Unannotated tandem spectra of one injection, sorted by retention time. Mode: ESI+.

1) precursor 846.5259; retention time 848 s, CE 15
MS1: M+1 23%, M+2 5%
846.5253 → 999
787.4504 → 567
184.0738 → 434
786.4578 → 399
786.4410 → 334
663.4777 → 121
788.4493 → 109
788.4653 → 105
283.2632 → 99
785.4448 → 92
277.2144 → 92
787.4784 → 91
355.0727 → 90
662.4581 → 82
589.4781 → 67
281.0473 → 57
844.5285 → 57
551.5023 → 54
341.0187 → 53
355.0653 → 49
662.4783 → 36
663.5033 → 34

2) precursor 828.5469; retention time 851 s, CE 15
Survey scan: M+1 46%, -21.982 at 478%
828.5466 → 999
645.4819 → 923
769.4736 → 490
646.4853 → 437
184.0734 → 334
770.4769 → 251
647.4896 → 100
623.5004 → 93
146.9821 → 77
644.4709 → 76
771.4799 → 73
624.5052 → 48
513.2349 → 39

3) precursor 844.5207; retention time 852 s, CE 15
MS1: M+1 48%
844.5203 → 999
785.4467 → 688
786.4512 → 344
787.4529 → 118
661.4578 → 89
184.0743 → 42
662.4543 → 39
784.4390 → 37
589.4802 → 34
788.4522 → 30
623.4988 → 29

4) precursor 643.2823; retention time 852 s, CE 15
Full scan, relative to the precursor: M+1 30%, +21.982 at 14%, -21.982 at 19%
643.2811 → 999
463.2203 → 568
283.0180 → 412
265.0088 → 148
481.2315 → 130
401.2658 → 113
600.4841 → 108
176.9928 → 84
464.2183 → 81
464.2292 → 46
465.2310 → 45
601.4760 → 42
625.2721 → 42
203.0535 → 41
600.4731 → 39
184.0743 → 37
195.0013 → 28
284.0229 → 27
361.2707 → 27
601.4901 → 27
602.4864 → 27
137.0093 → 25

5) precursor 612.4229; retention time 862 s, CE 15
500.2405 → 999
387.1133 → 804
499.2354 → 700
443.1744 → 505
388.1195 → 315
500.2302 → 307
293.0739 → 235
499.2472 → 229
444.1819 → 195
556.3054 → 177
389.1192 → 174
388.1095 → 140
357.0688 → 135
357.0586 → 134
254.0550 → 119
356.0670 → 119
355.2859 → 117
221.0879 → 115
555.3009 → 113
281.0511 → 110
399.1685 → 110
556.2945 → 109

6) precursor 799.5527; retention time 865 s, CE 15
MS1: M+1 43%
184.0731 → 999
619.4656 → 839
617.4517 → 615
743.4587 → 435
741.4423 → 266
618.4496 → 169
799.5609 → 155
146.9823 → 135
597.4858 → 117
742.4503 → 97
620.4709 → 80
618.4617 → 74
125.0007 → 68
741.4250 → 67
185.0760 → 67

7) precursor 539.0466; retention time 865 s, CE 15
184.0733 → 999
283.0473 → 717
281.0498 → 416
328.9627 → 335
282.0502 → 322
147.0656 → 321
283.0554 → 240
284.0511 → 191
104.1075 → 174
148.0675 → 139
417.0333 → 133
267.0175 → 120
149.0631 → 106
326.9667 → 88
327.9642 → 84
207.0317 → 84
124.9998 → 83
221.0840 → 77
248.9863 → 77
343.0124 → 72
484.2437 → 69
502.2646 → 65

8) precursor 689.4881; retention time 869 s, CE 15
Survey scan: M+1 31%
133.0858 → 999
177.1122 → 663
184.0749 → 538
689.4864 → 492
184.0699 → 322
102.0680 → 256
124.0808 → 174
680.9794 → 157
313.3102 → 146
681.4896 → 137
117.0908 → 115
131.0714 → 106
178.1143 → 100
134.0900 → 94
681.9653 → 86
377.2119 → 85
124.9999 → 83
681.9835 → 83
680.9572 → 74
568.8384 → 70
353.2101 → 69
309.1905 → 66

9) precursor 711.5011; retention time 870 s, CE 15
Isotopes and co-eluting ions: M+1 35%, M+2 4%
239.0037 → 999
184.0733 → 891
313.0178 → 347
311.2956 → 237
673.4781 → 237
439.3439 → 223
571.4615 → 206
240.0051 → 189
327.0024 → 182
135.0641 → 174
469.3480 → 172
125.0022 → 169
441.3259 → 164
213.1139 → 158
672.5068 → 158
313.0125 → 156
355.0627 → 154
356.0672 → 151
236.1498 → 146
353.0514 → 145
355.0714 → 145
286.2387 → 139

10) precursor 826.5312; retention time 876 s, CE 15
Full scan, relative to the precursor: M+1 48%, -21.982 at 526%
184.0734 → 999
826.5322 → 707
643.4671 → 695
645.4785 → 377
767.4580 → 366
644.4708 → 319
769.4720 → 244
768.4620 → 167
646.4845 → 157
770.4741 → 95
146.9817 → 83
125.0004 → 75
769.4557 → 72
768.4472 → 46

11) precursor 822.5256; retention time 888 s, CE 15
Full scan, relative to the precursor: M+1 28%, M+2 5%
822.5258 → 999
762.4511 → 805
184.0730 → 720
763.4500 → 524
820.5221 → 150
764.4559 → 138
761.4451 → 113
227.1994 → 79
185.0759 → 71
309.2773 → 64
638.4562 → 57
764.4358 → 54
639.4571 → 53
643.4714 → 51
638.4737 → 50
761.4596 → 41
767.4665 → 37
643.4557 → 36

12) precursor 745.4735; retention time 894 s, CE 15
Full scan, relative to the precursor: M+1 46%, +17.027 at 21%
184.0735 → 999
621.4818 → 812
745.4756 → 480
622.4822 → 325
622.4967 → 124
623.4948 → 109
146.9837 → 88
599.5001 → 70
253.0193 → 47
313.2772 → 46

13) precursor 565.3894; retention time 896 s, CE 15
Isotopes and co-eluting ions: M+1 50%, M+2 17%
193.0166 → 999
194.0165 → 202
209.0123 → 102
192.9808 → 95
195.0148 → 63
184.0721 → 52
191.0020 → 47
211.0271 → 43

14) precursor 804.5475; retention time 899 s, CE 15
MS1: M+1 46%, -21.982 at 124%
804.5475 → 999
621.4829 → 883
745.4744 → 445
184.0735 → 394
622.4861 → 392
746.4774 → 217
146.9822 → 76
623.4893 → 72
599.5005 → 69
313.2729 → 57
747.4810 → 42

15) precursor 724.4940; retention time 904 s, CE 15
184.0734 → 999
179.0014 → 444
542.4806 → 397
543.4278 → 319
666.4784 → 231
455.3350 → 213
543.4775 → 201
667.4285 → 199
133.0865 → 179
537.4918 → 172
213.1207 → 168
668.4295 → 166
543.4857 → 157
579.4991 → 157
636.4852 → 157
178.9966 → 155
667.4620 → 152
682.3254 → 152
283.2584 → 152
189.1480 → 150
192.9769 → 150
635.0608 → 148

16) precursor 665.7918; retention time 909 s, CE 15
485.2005 → 999
286.9885 → 797
311.2889 → 372
487.2235 → 329
487.2130 → 320
283.2614 → 271
486.1988 → 238
311.2961 → 191
488.2201 → 185
253.0157 → 146
486.2141 → 145
281.0494 → 123
423.3115 → 117
252.9809 → 116
437.3271 → 106
496.2611 → 103
327.0750 → 102
109.1042 → 100
135.1180 → 99
441.2021 → 94
113.0612 → 85
133.0841 → 85

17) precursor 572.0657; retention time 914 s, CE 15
515.3093 → 999
369.3352 → 163
516.3121 → 94
516.3206 → 79
133.1039 → 68
104.1079 → 61
281.2528 → 52
530.3202 → 51
267.0340 → 49
283.2587 → 46
109.1038 → 45
516.3016 → 44
196.9574 → 43
150.0093 → 42
161.1316 → 41

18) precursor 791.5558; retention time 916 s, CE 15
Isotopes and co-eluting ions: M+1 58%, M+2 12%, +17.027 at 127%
184.0735 → 999
791.5551 → 120
124.9998 → 64
185.0759 → 49

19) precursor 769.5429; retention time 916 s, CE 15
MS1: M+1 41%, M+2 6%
184.0732 → 999
769.5496 → 388
133.0865 → 371
177.1119 → 222
761.0311 → 176
711.4286 → 156
102.0668 → 91
645.4861 → 88
646.4829 → 78
117.0922 → 69
125.0007 → 67
647.4956 → 66
761.5239 → 65
711.4462 → 54
762.0308 → 53
761.5416 → 52
645.4727 → 45
712.4345 → 41
185.0768 → 41

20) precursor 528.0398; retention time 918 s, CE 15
437.2042 → 999
198.9771 → 539
438.2079 → 325
180.9800 → 220
489.2539 → 155
484.0572 → 130
163.1111 → 123
438.1937 → 120
164.1123 → 113
151.0975 → 104
147.1193 → 99
235.0280 → 99
229.1603 → 97
377.0692 → 93
139.9730 → 90
488.9807 → 88
137.0204 → 86
165.0728 → 86
253.0194 → 80
297.1674 → 79
119.0867 → 77
474.3004 → 75

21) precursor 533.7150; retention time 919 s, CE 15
179.0008 → 999
253.0151 → 813
255.0330 → 625
192.9813 → 338
281.0539 → 270
194.9987 → 258
281.0483 → 216
147.0659 → 206
282.2784 → 174
180.0049 → 165
195.0065 → 163
256.0349 → 136
297.0822 → 127
341.0146 → 127
267.0345 → 123
313.2762 → 121
254.0173 → 120
207.0321 → 103
326.9629 → 95
415.0364 → 91
238.9677 → 88
273.0429 → 80

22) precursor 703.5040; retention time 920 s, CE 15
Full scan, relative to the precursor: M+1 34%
184.0735 → 999
133.0863 → 193
703.5075 → 158
177.1120 → 114
125.0005 → 97
694.9868 → 70
185.0779 → 55
102.0684 → 51
357.0670 → 41

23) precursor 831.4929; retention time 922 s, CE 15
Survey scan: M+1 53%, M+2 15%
184.0732 → 999
831.4917 → 472
647.4968 → 172
648.5004 → 97
771.4844 → 93
125.0004 → 65
772.4946 → 51
185.0768 → 46
293.2252 → 41
155.0095 → 41

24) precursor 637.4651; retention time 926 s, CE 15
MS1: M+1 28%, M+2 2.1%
133.0856 → 999
283.2635 → 975
311.2935 → 845
267.0004 → 575
177.1131 → 573
463.2177 → 430
637.4620 → 425
283.2555 → 369
571.2396 → 320
252.9857 → 222
461.1933 → 212
135.0630 → 205
247.2372 → 195
252.9784 → 192
297.3063 → 192
263.1504 → 183
525.1794 → 183
102.0683 → 181
284.2730 → 175
340.2838 → 168
628.9646 → 156
209.0146 → 152

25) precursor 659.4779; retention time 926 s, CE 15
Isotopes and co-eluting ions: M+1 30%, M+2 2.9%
479.1948 → 999
302.9629 → 638
502.2589 → 603
283.2621 → 432
659.4706 → 347
184.0733 → 337
148.0060 → 279
520.2654 → 276
479.1825 → 270
480.2009 → 244
495.2610 → 167
439.2013 → 137
480.1926 → 131
503.2575 → 121
383.1454 → 117
502.2437 → 115
185.1328 → 114
551.3303 → 108
481.1876 → 107
412.3136 → 99
542.2573 → 99
481.2082 → 97

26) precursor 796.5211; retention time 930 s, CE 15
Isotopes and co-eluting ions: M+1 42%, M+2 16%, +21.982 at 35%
796.5217 → 999
737.4473 → 628
738.4509 → 269
184.0735 → 106
739.4510 → 93
575.4995 → 39
613.4542 → 32
162.9561 → 32

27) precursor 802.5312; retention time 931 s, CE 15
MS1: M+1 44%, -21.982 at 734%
802.5309 → 999
619.4669 → 982
184.0735 → 775
743.4580 → 492
620.4700 → 464
621.4803 → 392
744.4633 → 235
745.4705 → 189
146.9822 → 123
597.4841 → 101
313.2720 → 97
622.4858 → 96
746.4762 → 80
125.0003 → 65
744.4482 → 65
487.2179 → 53

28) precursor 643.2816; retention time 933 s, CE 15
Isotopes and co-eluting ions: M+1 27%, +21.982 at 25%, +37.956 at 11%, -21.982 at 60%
643.2819 → 999
463.2188 → 843
283.0176 → 339
286.9893 → 289
464.2234 → 174
465.2326 → 155
265.0074 → 113
481.2291 → 81
176.9924 → 56
625.2711 → 52
401.2618 → 39

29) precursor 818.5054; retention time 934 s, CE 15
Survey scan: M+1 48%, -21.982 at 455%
818.5060 → 999
759.4330 → 652
184.0737 → 371
760.4376 → 355
761.4499 → 180
761.4337 → 129
762.4560 → 81
635.4499 → 75
752.5223 → 45
635.4349 → 40
636.4419 → 40
637.4546 → 32
162.9560 → 31
762.4371 → 29
125.0010 → 28
752.5051 → 26

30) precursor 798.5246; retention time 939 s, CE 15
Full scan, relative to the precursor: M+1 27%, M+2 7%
798.5258 → 999
738.4509 → 713
739.4451 → 334
184.0750 → 282
619.4660 → 271
739.4651 → 146
740.4534 → 141
737.4459 → 88
796.5239 → 79
743.4677 → 74
743.4488 → 69
614.4731 → 61
576.4999 → 52
615.4666 → 48
737.4632 → 39
162.9560 → 38
125.0017 → 36
796.5026 → 31
741.4468 → 29

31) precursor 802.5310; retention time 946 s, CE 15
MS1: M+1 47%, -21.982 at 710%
802.5323 → 999
619.4662 → 802
743.4581 → 455
184.0734 → 406
620.4689 → 359
621.4786 → 292
745.4745 → 256
744.4596 → 171
313.2742 → 141
622.4895 → 81
146.9828 → 71
621.4922 → 67
623.4935 → 64
367.1917 → 63
746.4730 → 56
622.4777 → 55
620.4873 → 54
745.4447 → 32

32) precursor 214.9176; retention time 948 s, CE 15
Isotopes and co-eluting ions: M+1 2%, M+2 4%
140.9201 → 999
158.9227 → 592
158.1056 → 544
136.9286 → 380
105.0668 → 363
122.0720 → 363
121.0257 → 323
133.0741 → 313
133.9357 → 313
176.9871 → 275
140.9137 → 274
191.0798 → 247

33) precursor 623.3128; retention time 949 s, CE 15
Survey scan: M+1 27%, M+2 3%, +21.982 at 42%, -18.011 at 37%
283.0172 → 999
623.3109 → 676
341.3052 → 543
443.2520 → 163
265.0070 → 144
284.0217 → 102
341.2936 → 90
203.0546 → 88
461.2581 → 84
261.1310 → 72
525.3653 → 70
105.0713 → 67
527.3849 → 65
519.1592 → 58
605.3149 → 56
285.0228 → 54
444.2552 → 50
528.3858 → 44
267.1674 → 43
159.1166 → 41
342.3068 → 41
443.2298 → 40

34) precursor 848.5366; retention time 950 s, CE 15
780.5523 → 999
780.5361 → 712
781.5476 → 499
597.4840 → 377
112.0276 → 370
142.8949 → 285
781.5615 → 283
831.6228 → 270
721.4674 → 264
151.9396 → 255
833.1166 → 249
836.7136 → 243
236.9064 → 232
844.4905 → 227
178.1178 → 223
598.4769 → 217
775.8264 → 216
280.2083 → 212
721.4882 → 208
575.5038 → 201
102.8894 → 200
692.3408 → 199

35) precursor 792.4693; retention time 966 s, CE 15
120.0814 → 999
129.1022 → 912
110.0718 → 850
136.0756 → 827
756.2180 → 652
750.3231 → 450
773.8975 → 311
775.4514 → 311
262.2766 → 304
115.0485 → 268
748.2521 → 268
121.0857 → 267
754.5980 → 264
776.3107 → 257
700.3263 → 229
527.6649 → 225
735.2473 → 213
721.1620 → 211
705.2599 → 209
778.7120 → 208
763.7569 → 206
777.3666 → 203

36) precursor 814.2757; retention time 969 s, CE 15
129.1033 → 999
711.3942 → 942
110.0734 → 803
771.4205 → 766
804.0388 → 695
780.3883 → 541
775.6228 → 509
734.9451 → 504
627.1706 → 501
709.2751 → 464
802.9794 → 452
699.4433 → 424
793.9108 → 424
811.8575 → 416
793.1520 → 399
763.8311 → 384
805.8093 → 381
805.8629 → 381
786.4704 → 367
644.2890 → 354
773.8464 → 353
797.3369 → 353

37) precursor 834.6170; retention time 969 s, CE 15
129.1032 → 999
656.5414 → 922
120.0811 → 661
823.4205 → 656
786.3094 → 640
768.9442 → 632
110.0716 → 590
720.4279 → 578
692.7822 → 501
819.5344 → 489
826.5977 → 489
763.6074 → 468
798.4291 → 455
775.6171 → 451
687.3578 → 447
723.8831 → 442
755.0961 → 430
819.1036 → 425
593.0905 → 421
671.0450 → 409
774.3224 → 400
648.2991 → 392

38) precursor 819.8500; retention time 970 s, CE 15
763.8211 → 999
788.5379 → 880
634.8320 → 855
129.1018 → 757
110.0707 → 638
810.0335 → 608
775.9115 → 570
120.0802 → 455
758.7875 → 451
150.0610 → 374
136.0775 → 355
713.1938 → 349
639.0364 → 344
689.6989 → 344
324.1435 → 337
702.8751 → 332
797.1675 → 332
803.9432 → 315
170.0446 → 306
784.5475 → 306
642.3111 → 302
684.3757 → 302

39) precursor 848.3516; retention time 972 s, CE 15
828.4250 → 999
831.1069 → 542
688.6752 → 531
836.8092 → 492
654.9726 → 443
722.3538 → 397
725.3781 → 390
812.8344 → 361
816.0851 → 344
720.4730 → 315
647.1825 → 312
583.7704 → 308
818.3593 → 305
791.8581 → 290
763.6587 → 287
199.1098 → 283
696.6814 → 283
659.1627 → 280
687.2805 → 276
735.9936 → 276
687.6526 → 269
839.1091 → 269

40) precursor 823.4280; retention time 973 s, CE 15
728.5189 → 999
767.7844 → 981
756.0574 → 955
552.8500 → 868
795.4883 → 833
497.2938 → 815
511.7964 → 789
778.8586 → 701
730.4813 → 692
759.3406 → 683
663.6074 → 666
684.1805 → 666
793.2536 → 639
802.3813 → 631
612.3154 → 622
718.0276 → 622
770.8395 → 605
329.1365 → 596
781.8941 → 596
742.0962 → 587
259.1346 → 579
511.3389 → 570

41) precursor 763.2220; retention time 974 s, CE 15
633.6367 → 999
117.1193 → 958
742.5964 → 819
722.6590 → 569
737.3154 → 541
761.0661 → 527
583.7336 → 500
689.6861 → 500
518.7335 → 493
579.7682 → 486
757.3740 → 479
740.2697 → 472
152.0807 → 465
731.5540 → 465
739.3665 → 465
729.5644 → 451
734.9707 → 451
560.2757 → 447
601.2168 → 437
178.1375 → 430
110.0708 → 423
509.4734 → 423

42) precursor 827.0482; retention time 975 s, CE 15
709.8573 → 999
689.6343 → 775
221.9135 → 689
530.2747 → 568
612.6770 → 551
726.9653 → 545
646.6946 → 534
781.2162 → 505
693.5966 → 482
813.7150 → 471
806.0342 → 436
814.8770 → 408
825.4084 → 408
528.2355 → 390
807.7159 → 390
583.3696 → 368
757.3923 → 368
334.1797 → 344
598.3836 → 344
779.0178 → 344
754.5677 → 333
765.3765 → 333

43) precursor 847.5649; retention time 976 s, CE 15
785.1080 → 999
823.1556 → 901
798.4197 → 739
595.0908 → 682
822.8859 → 617
706.6078 → 569
129.1050 → 560
829.1690 → 560
752.5698 → 544
433.8142 → 528
839.7552 → 528
812.1053 → 515
179.9201 → 512
646.5627 → 503
224.1016 → 479
564.2606 → 479
755.6465 → 471
792.0031 → 471
816.0036 → 455
411.9846 → 447
691.1635 → 447
741.1224 → 447

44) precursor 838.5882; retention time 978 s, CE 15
802.0772 → 999
807.8947 → 724
779.1287 → 671
832.4117 → 671
638.2943 → 625
318.1777 → 557
140.1067 → 534
825.4276 → 526
471.2015 → 511
808.4048 → 496
487.7939 → 465
833.8092 → 450
369.1924 → 435
791.7242 → 435
764.1203 → 420
348.4329 → 404
722.0598 → 397
523.7686 → 389
534.7827 → 374
470.1085 → 366
647.9409 → 366
130.0620 → 351

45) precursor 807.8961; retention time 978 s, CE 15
770.5312 → 999
405.2899 → 811
691.0239 → 735
158.0650 → 659
781.1416 → 631
382.1918 → 622
588.6302 → 556
688.3082 → 556
769.9351 → 547
780.9771 → 537
629.0366 → 528
796.8831 → 509
276.2136 → 500
583.7763 → 490
305.8499 → 471
478.2210 → 471
745.3345 → 471
487.1858 → 452
725.4368 → 434
498.9181 → 415
418.0807 → 400
159.0740 → 386

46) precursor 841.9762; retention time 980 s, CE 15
131.0692 → 999
787.1226 → 798
807.0057 → 597
412.9878 → 546
622.3002 → 525
669.6006 → 446
776.6400 → 395
779.7075 → 374
520.3387 → 367
773.3549 → 367
589.8006 → 359
211.1561 → 352
787.8013 → 352
297.8990 → 345
324.1520 → 323
448.4876 → 323
601.1586 → 309
795.8176 → 309
705.9379 → 302
818.6844 → 295
823.1017 → 295
695.3154 → 280

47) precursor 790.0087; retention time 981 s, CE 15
655.9700 → 999
743.9439 → 861
676.3860 → 678
700.1445 → 651
496.2809 → 623
535.2596 → 578
771.5704 → 532
666.9286 → 495
110.0703 → 494
493.0707 → 440
241.0983 → 412
351.3833 → 403
516.1396 → 403
614.5320 → 403
707.0228 → 376
585.3768 → 367
626.5714 → 367
746.1580 → 367
151.0520 → 358
628.1315 → 348
657.3484 → 330
342.1473 → 321

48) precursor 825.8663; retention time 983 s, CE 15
823.4503 → 999
281.8467 → 697
802.9149 → 681
677.7021 → 581
337.1096 → 534
310.1450 → 527
820.7495 → 480
618.0334 → 472
769.4750 → 465
791.7270 → 441
539.2984 → 418
775.3980 → 418
271.0862 → 410
608.9556 → 410
426.9975 → 403
194.1328 → 395
822.7668 → 395
469.8557 → 387
560.2653 → 378
272.0031 → 372
365.3689 → 372
572.0383 → 372

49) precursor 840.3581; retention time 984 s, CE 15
722.3611 → 999
160.0130 → 901
548.2629 → 715
534.2564 → 674
746.2194 → 585
751.6063 → 569
744.7018 → 479
786.6425 → 414
377.4511 → 406
774.7698 → 398
141.0652 → 382
316.0889 → 382
612.6985 → 382
207.0512 → 374
352.1551 → 374
524.6351 → 374
837.1857 → 374
643.7784 → 366
700.3009 → 366
541.8371 → 349
679.1599 → 349
536.8336 → 341

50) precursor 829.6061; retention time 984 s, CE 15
809.3655 → 999
741.5126 → 984
770.4671 → 954
146.8534 → 924
162.8295 → 924
620.4453 → 775
805.6619 → 775
725.1370 → 686
544.7103 → 671
685.3397 → 656
747.7332 → 641
801.0148 → 626
441.2427 → 611
722.4516 → 581
787.7034 → 581
309.2940 → 552
645.4811 → 552
517.5730 → 537
645.5009 → 537
490.3797 → 522
694.2156 → 522
355.0772 → 521

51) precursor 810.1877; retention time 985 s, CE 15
666.3205 → 999
776.0188 → 862
545.7481 → 821
535.5978 → 807
466.8852 → 780
336.1573 → 739
493.5576 → 725
676.2153 → 698
399.6910 → 630
466.7816 → 602
379.2027 → 588
746.0718 → 575
745.7207 → 561
447.1972 → 534
713.8657 → 520
756.0043 → 520
656.6145 → 506
653.0524 → 493
693.5909 → 493
497.2323 → 465
565.8992 → 465
689.6329 → 465

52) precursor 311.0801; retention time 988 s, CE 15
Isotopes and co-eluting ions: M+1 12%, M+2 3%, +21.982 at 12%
209.8742 → 999
227.8848 → 329
210.8726 → 325
162.9915 → 216
217.8702 → 205
156.0763 → 148
221.8860 → 142
211.8748 → 137
214.8270 → 133
191.8633 → 120
192.8717 → 94
215.0377 → 89
233.8376 → 89
211.8835 → 88
164.8694 → 87
233.0791 → 85
189.9857 → 83
144.8684 → 81
176.9104 → 78
211.8654 → 78
272.1472 → 72
241.8964 → 70

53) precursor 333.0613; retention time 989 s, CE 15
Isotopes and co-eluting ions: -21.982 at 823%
189.8440 → 999
307.1864 → 902
249.8260 → 781
171.8361 → 749
264.9360 → 666
188.8414 → 638
244.0913 → 638
242.8629 → 624
197.1297 → 583
205.0385 → 583
117.9883 → 569
223.8560 → 555
254.8426 → 555
141.0732 → 541
119.0358 → 513
100.9477 → 458
177.1268 → 458
187.8455 → 458
207.1154 → 458
225.8049 → 444
256.0540 → 444
175.1483 → 430

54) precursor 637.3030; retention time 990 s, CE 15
186.0337 → 999
574.1852 → 713
556.1850 → 558
592.1965 → 550
421.9453 → 542
443.8165 → 503
547.6136 → 480
529.1008 → 457
610.2154 → 426
503.7303 → 372
590.6924 → 372
591.1864 → 372
383.7215 → 364
565.1850 → 364
418.2470 → 310
396.8298 → 302
497.6840 → 302
510.2691 → 302
518.2354 → 302
577.1443 → 294
515.1430 → 287
164.0188 → 279

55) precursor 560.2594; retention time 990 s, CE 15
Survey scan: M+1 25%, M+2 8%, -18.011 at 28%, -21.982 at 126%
560.2602 → 999
142.9509 → 32
364.8565 → 31
352.9338 → 28
220.9363 → 28
278.9591 → 25
542.2441 → 24
181.0605 → 21
488.7062 → 20
125.0228 → 20
251.8244 → 20
280.2236 → 20
302.8192 → 19
477.7543 → 19
361.8146 → 18
331.4050 → 18
555.2996 → 18
516.1183 → 17
395.0064 → 17
110.0943 → 16
260.7907 → 16
338.7962 → 16

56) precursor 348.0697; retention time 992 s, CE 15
204.8329 → 999
136.0643 → 263
136.0604 → 255
222.8437 → 205
266.8370 → 150
205.8347 → 144
266.8280 → 125
240.8532 → 115
202.8372 → 98
211.8571 → 76
248.8278 → 64
220.8904 → 56
311.8301 → 52
250.8357 → 50
230.8791 → 44
238.8426 → 41
220.8517 → 40
221.8341 → 40

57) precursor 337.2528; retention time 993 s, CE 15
171.8582 → 999
209.1338 → 440
189.8444 → 337
233.8592 → 326
249.8295 → 315
172.8599 → 288
204.8292 → 277
213.2447 → 277
189.8700 → 276
188.8414 → 261
188.1589 → 255
189.0656 → 255
208.8506 → 250
239.8283 → 244
127.8645 → 223
148.0663 → 223
179.0851 → 223
240.8540 → 223
206.8728 → 217
276.7622 → 206
234.8357 → 190
272.8531 → 179

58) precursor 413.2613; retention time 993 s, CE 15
265.8055 → 999
260.7668 → 870
355.7949 → 747
366.9291 → 589
284.8228 → 532
286.7988 → 532
357.8011 → 505
264.8039 → 458
328.8061 → 442
204.8336 → 401
283.8191 → 393
327.8025 → 386
278.8411 → 384
327.8093 → 382
265.7986 → 365
189.8686 → 360
347.8120 → 352
305.7611 → 350
349.7549 → 344
301.1299 → 335
266.8374 → 327
405.4671 → 327

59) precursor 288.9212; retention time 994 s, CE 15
128.8711 → 999
276.0211 → 972
212.8636 → 785
210.8726 → 625
114.8804 → 572
201.9721 → 572
229.8706 → 572
247.0280 → 559
179.8821 → 466
247.8859 → 439
229.8438 → 438
218.8524 → 413
140.8729 → 386
151.1243 → 386
212.9082 → 386
206.9299 → 373
208.0191 → 373
151.8909 → 320
117.0580 → 306
164.8665 → 306
172.8651 → 306
111.8677 → 293

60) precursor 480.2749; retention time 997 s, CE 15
126.0221 → 999
462.2654 → 393
355.2584 → 392
157.1055 → 370
105.0689 → 325
145.1001 → 278
108.0109 → 242
210.1354 → 220
372.7941 → 220
337.2445 → 219
221.0984 → 216
241.1976 → 216
349.0247 → 212
319.2422 → 194
130.0805 → 190
194.0424 → 190
194.1126 → 187
169.1042 → 179
357.2680 → 168
209.0655 → 161
452.7255 → 161
227.1810 → 158

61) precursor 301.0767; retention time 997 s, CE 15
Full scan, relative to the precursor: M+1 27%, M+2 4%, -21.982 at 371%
172.8626 → 999
144.8686 → 542
128.8737 → 452
162.8775 → 256
165.0675 → 256
165.8881 → 256
279.3426 → 244
110.9064 → 225
198.8945 → 213
202.0108 → 207
204.8348 → 201
190.8530 → 171
135.1160 → 165
208.0067 → 165
259.8844 → 158
156.8906 → 146
159.0906 → 134
222.8405 → 134
121.0659 → 122
129.8690 → 122
143.0094 → 116
112.9191 → 115

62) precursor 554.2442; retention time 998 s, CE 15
554.2412 → 999
518.2297 → 253
536.2427 → 230
518.2136 → 136
383.0439 → 133
481.7787 → 133
469.2004 → 124
418.4701 → 99
426.7385 → 98
428.7462 → 94
391.7264 → 93
448.7031 → 73
494.2446 → 72
199.1447 → 68
406.7534 → 68
493.7149 → 67
490.6833 → 65
438.2197 → 63
344.8242 → 62
429.0820 → 60
314.1490 → 59
360.7117 → 59

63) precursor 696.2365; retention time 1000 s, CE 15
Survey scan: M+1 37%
560.2548 → 999
560.2704 → 731
561.2628 → 567
562.2677 → 211
561.2531 → 204
616.0192 → 69
493.5006 → 66
628.2355 → 65
355.0934 → 64
618.2831 → 62
310.2491 → 61
541.5925 → 60
558.2462 → 60
493.8510 → 54
559.1451 → 54
534.2125 → 53
456.2111 → 52
517.3396 → 52
681.2365 → 49
274.8876 → 48
561.2932 → 46
136.0636 → 45

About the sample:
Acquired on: Waters SYNAPT G2-S
